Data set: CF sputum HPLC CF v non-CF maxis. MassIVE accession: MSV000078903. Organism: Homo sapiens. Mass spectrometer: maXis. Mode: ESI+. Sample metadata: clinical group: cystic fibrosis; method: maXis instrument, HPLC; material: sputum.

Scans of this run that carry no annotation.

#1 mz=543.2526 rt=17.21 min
> 102.055 ... 21
> 110.072 ... 22
> 120.081 ... 100
> 136.075 ... 23
> 166.085 ... 47
> 203.104 ... 19
> 249.123 ... 68
> 250.126 ... 20
> 267.133 ... 50
> 277.116 ... 23

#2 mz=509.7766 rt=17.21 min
> 130.066 ... 16
> 159.091 ... 100
> 187.087 ... 24
> 229.118 ... 21
> 229.152 ... 26
> 230.077 ... 39
> 279.169 ... 18
> 289.119 ... 21
> 306.147 ... 28
> 343.162 ... 39

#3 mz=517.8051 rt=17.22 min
> 102.055 ... 32
> 120.081 ... 47
> 132.105 ... 13
> 143.117 ... 24
> 171.114 ... 17
> 173.129 ... 100
> 177.102 ... 13
> 201.086 ... 66
> 201.123 ... 45
> 219.095 ... 24

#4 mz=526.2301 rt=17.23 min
> 120.080 ... 19
> 129.103 ... 15
> 132.102 ... 44
> 136.075 ... 100
> 182.080 ... 45
> 201.124 ... 21
> 229.151 ... 16
> 276.038 ... 22
> 295.161 ... 16
> 336.117 ... 17

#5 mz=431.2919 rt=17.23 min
> 118.082 ... 18
> 120.080 ... 30
> 143.118 ... 16
> 159.096 ... 28
> 173.128 ... 100
> 174.130 ... 26
> 185.167 ... 15
> 199.179 ... 29
> 201.123 ... 44
> 231.171 ... 27

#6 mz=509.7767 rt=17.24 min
> 136.076 ... 19
> 159.092 ... 100
> 160.093 ... 18
> 175.069 ... 17
> 229.151 ... 29
> 230.077 ... 43
> 279.169 ... 41
> 289.118 ... 42
> 306.144 ... 24
> 343.161 ... 22

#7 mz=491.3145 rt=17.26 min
> 102.055 ... 33
> 200.136 ... 25
> 201.121 ... 27
> 203.138 ... 100
> 243.132 ... 22
> 245.077 ... 31
> 263.139 ... 28
> 284.123 ... 61
> 287.143 ... 28
> 390.243 ... 25

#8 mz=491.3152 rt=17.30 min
> 102.054 ... 51
> 201.125 ... 26
> 203.137 ... 100
> 204.139 ... 33
> 229.119 ... 41
> 243.137 ... 29
> 256.129 ... 29
> 284.123 ... 45
> 383.270 ... 37
> 486.251 ... 31

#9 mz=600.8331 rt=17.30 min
> 116.070 ... 75
> 133.061 ... 20
> 215.138 ... 33
> 286.176 ... 100
> 297.193 ... 29
> 325.185 ... 21
> 430.734 ... 20
> 444.257 ... 24
> 472.253 ... 30
> 473.259 ... 21

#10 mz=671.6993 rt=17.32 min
> 212.136 ... 8
> 229.156 ... 4
> 263.138 ... 100
> 264.143 ... 15
> 323.173 ... 7
> 414.200 ... 14
> 443.251 ... 10
> 554.282 ... 6
> 585.303 ... 6

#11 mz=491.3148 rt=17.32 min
> 102.053 ... 32
> 197.103 ... 25
> 203.138 ... 62
> 225.096 ... 38
> 240.170 ... 21
> 243.134 ... 21
> 263.134 ... 24
> 268.162 ... 21
> 284.123 ... 100
> 318.150 ... 21

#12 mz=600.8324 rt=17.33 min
> 116.071 ... 100
> 286.176 ... 100
> 287.178 ... 30
> 323.173 ... 28
> 325.185 ... 54
> 341.182 ... 25
> 431.249 ... 29
> 438.233 ... 27
> 444.259 ... 30
> 472.255 ... 73
